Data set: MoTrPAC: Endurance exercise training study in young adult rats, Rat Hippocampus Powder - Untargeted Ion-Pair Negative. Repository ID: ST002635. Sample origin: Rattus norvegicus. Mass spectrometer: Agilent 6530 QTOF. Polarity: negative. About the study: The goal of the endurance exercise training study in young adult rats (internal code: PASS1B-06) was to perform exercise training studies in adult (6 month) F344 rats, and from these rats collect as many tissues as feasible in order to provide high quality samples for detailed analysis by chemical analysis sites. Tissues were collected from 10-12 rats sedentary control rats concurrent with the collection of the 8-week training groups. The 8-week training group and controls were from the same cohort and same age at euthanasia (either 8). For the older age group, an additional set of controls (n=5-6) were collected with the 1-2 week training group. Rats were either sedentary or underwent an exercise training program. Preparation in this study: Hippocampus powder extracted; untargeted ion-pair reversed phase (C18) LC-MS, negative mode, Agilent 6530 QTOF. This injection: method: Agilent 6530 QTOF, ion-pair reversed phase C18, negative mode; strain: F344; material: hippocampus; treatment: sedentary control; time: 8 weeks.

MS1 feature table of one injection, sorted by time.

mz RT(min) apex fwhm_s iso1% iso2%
917.549 16.87 1.2e3 25 - -
915.529 16.87 1.2e3 15 - -
780.566 16.87 1.2e3 15 - -
729.646 16.88 4.6e3 17 - -
1083.025 16.88 2.4e3 11 - -
559.955 16.88 1.4e3 10 - -
845.566 16.88 1.4e3 6 - -
812.510 16.88 1.3e3 37 - -
850.534 16.88 1.3e3 33 - -
484.277 16.90 1.6e3 12 - -
844.599 16.90 1.4e3 14 - -
1094.017 16.90 1.2e3 11 - -
729.594 16.92 2.2e3 28 - -
1054.230 16.92 1.8e3 9 65 -
847.573 16.92 1.5e3 19 - -
551.032 16.92 1.4e3 26 - -
1039.016 16.92 1.2e3 9 - -
1018.013 16.93 4.4e3 9 101 -
762.537 16.93 3.2e3 13 - -
766.555 16.93 1.8e3 26 - -
833.496 16.93 1.5e3 8 63 -
820.570 16.93 1.5e3 9 - -
736.524 16.93 1.3e3 28 - -
734.622 16.93 1.3e3 13 - -
610.408 16.93 1.2e3 9 - -
547.397 16.95 2.0e3 6 - -
830.519 16.95 1.4e3 15 - -
903.466 16.97 2.2e3 8 92 -
639.401 16.97 1.6e3 12 - -
931.538 16.97 1.3e3 19 - -
835.538 16.97 1.2e3 8 - -
1039.523 16.97 1.2e3 7 - -
873.573 16.98 1.4e3 21 - -
1060.502 16.98 1.1e3 12 97 -
359.296 17.00 5.4e3 7 31 -
536.226 17.00 1.5e3 11 - -
432.227 17.00 1.3e3 5 - -
613.560 17.02 4.5e3 10 49 -
873.776 17.02 2.5e3 7 59 42
665.546 17.02 2.1e3 6 - -
513.229 17.02 1.7e3 14 - -
467.172 17.02 1.6e3 8 - -
735.506 17.02 1.5e3 9 - -
429.253 17.02 1.5e3 11 - -
759.475 17.02 1.4e3 6 58 -
895.771 17.03 5.7e3 7 60 19
529.273 17.03 5.6e3 10 28 -
425.276 17.03 5.3e3 9 44 19
756.498 17.03 4.1e3 7 49 28
753.524 17.03 3.5e3 6 42 -
510.254 17.03 3.0e3 10 - -
617.226 17.03 2.6e3 9 31 -
538.198 17.03 2.3e3 10 - -
507.279 17.03 2.1e3 13 - -
977.772 17.03 2.1e3 5 69 -
731.533 17.03 1.8e3 9 75 -
841.477 17.03 1.7e3 5 - -
838.519 17.03 1.7e3 11 - -
1042.843 17.03 1.6e3 10 - -
426.208 17.03 1.2e3 7 - -
649.526 17.05 4.7e3 8 63 33
1029.874 17.05 4.4e3 14 77 42
1011.857 17.05 4.4e3 12 84 44
652.504 17.05 4.2e3 7 49 26
614.251 17.05 3.0e3 10 - -
465.176 17.05 2.7e3 11 - -
611.277 17.05 2.2e3 9 - -
620.201 17.05 1.7e3 11 - -
948.472 17.07 2.6e3 12 64 -
734.506 17.07 2.5e3 11 - -
819.567 17.07 2.3e3 9 - -
886.570 17.07 2.2e3 35 - -
889.520 17.07 1.6e3 8 - -
835.523 17.07 1.6e3 10 - -
1014.813 17.07 1.6e3 10 59 62
750.544 17.07 1.3e3 20 - -
428.251 17.08 3.4e3 14 - -
431.226 17.08 2.4e3 12 - -
957.476 17.08 1.9e3 14 86 -
959.462 17.08 1.8e3 10 83 -
832.544 17.08 1.4e3 9 - -
696.254 17.08 1.3e3 9 - -
835.582 17.08 1.2e3 12 - -
937.479 17.10 3.0e3 11 72 -
889.525 17.10 2.1e3 15 50 -
494.328 17.10 1.6e3 20 - -
1069.596 17.10 1.5e3 7 138 -
572.312 17.12 1.5e3 10 - -
743.648 17.12 1.3e3 14 - -
511.256 17.12 1.3e3 12 - -
615.534 17.13 3.1e3 6 - -
947.970 17.13 2.9e3 10 57 -
593.551 17.13 2.3e3 5 - -
958.963 17.13 2.1e3 12 - -
820.579 17.13 1.5e3 8 - -
564.345 17.15 4.0e3 7 33 -
391.284 17.15 3.4e3 6 40 -
1181.002 17.15 1.4e3 11 - -
1105.037 17.17 4.7e3 11 105 -
977.913 17.17 2.3e3 8 83 42
476.262 17.17 1.5e3 6 - -
878.657 17.17 1.2e3 34 - -
1159.000 17.18 5.7e3 10 109 -
394.258 17.18 3.3e3 8 - -
1180.502 17.18 2.3e3 11 - -
861.626 17.18 1.7e3 15 - -
835.533 17.18 1.4e3 7 - -
383.316 17.18 1.3e3 4 - -
1137.512 17.20 4.4e3 11 122 -
1115.018 17.20 1.7e3 10 99 -
836.523 17.20 1.2e3 27 - -
446.331 17.22 5.5e3 8 29 -
782.541 17.22 2.4e3 17 - -
958.619 17.22 1.8e3 30 66 -
901.585 17.22 1.2e3 22 - -
1180.001 17.23 1.9e3 10 - -
1158.516 17.23 1.4e3 12 - -
955.653 17.23 1.2e3 35 - -
495.299 17.23 1.2e3 32 - -
409.311 17.25 4.0e3 7 42 -
957.632 17.25 2.0e3 39 - -
768.525 17.25 1.9e3 54 - -
808.478 17.27 1.3e3 7 - -
748.605 17.27 1.2e3 22 - -
472.347 17.28 4.0e3 8 - -
670.630 17.28 3.2e3 26 - -
473.350 17.28 2.2e3 4 - -
340.208 17.28 1.2e3 27 - -
888.573 17.30 1.6e3 36 - -
733.549 17.30 1.6e3 26 - -
879.516 17.30 1.5e3 12 - -
778.587 17.30 1.4e3 17 - -
863.489 17.31 4.1e3 7 56 -
387.026 17.31 2.5e3 21 - -
725.627 17.31 1.9e3 17 - -
847.573 17.31 1.5e3 13 - -
960.599 17.31 1.4e3 22 - -
815.534 17.31 1.3e3 20 - -
881.526 17.31 1.3e3 8 - -
814.531 17.31 1.2e3 15 - -
1076.533 17.33 3.5e3 12 40 -
1077.038 17.33 1.5e3 12 97 -
763.590 17.33 1.3e3 13 - -
1097.542 17.33 1.1e3 8 69 -
917.552 17.35 1.8e3 14 - -
934.509 17.35 1.4e3 7 - -
834.586 17.36 1.6e3 26 - -
428.325 17.36 1.6e3 6 - -
1087.029 17.36 1.4e3 14 105 -
814.546 17.36 1.4e3 21 - -
865.502 17.36 1.3e3 10 - -
901.578 17.36 1.2e3 11 - -
820.595 17.38 2.1e3 10 - -
761.582 17.40 4.9e3 30 69 -
427.322 17.40 3.1e3 8 - -
474.979 17.40 2.0e3 30 - -
847.556 17.40 1.8e3 9 - -
901.591 17.40 1.5e3 10 - -
1130.479 17.40 1.4e3 8 - -
863.562 17.40 1.4e3 6 - -
307.997 17.40 1.4e3 17 - -
839.489 17.41 4.7e3 8 56 -
746.614 17.41 3.4e3 30 - -
636.011 17.41 1.2e3 24 - -
652.597 17.43 4.0e3 28 - -
741.648 17.43 3.3e3 28 - -
766.546 17.43 2.2e3 13 - -
854.568 17.43 1.4e3 5 - -
960.529 17.45 3.3e3 60 69 -
817.575 17.45 2.3e3 46 - -
836.629 17.45 1.2e3 23 - -
796.552 17.46 2.4e3 28 - -
943.585 17.46 2.4e3 26 - -
494.329 17.46 1.8e3 4 - -
885.612 17.48 3.2e3 30 - -
627.572 17.48 1.5e3 17 - -
945.577 17.48 1.4e3 26 - -
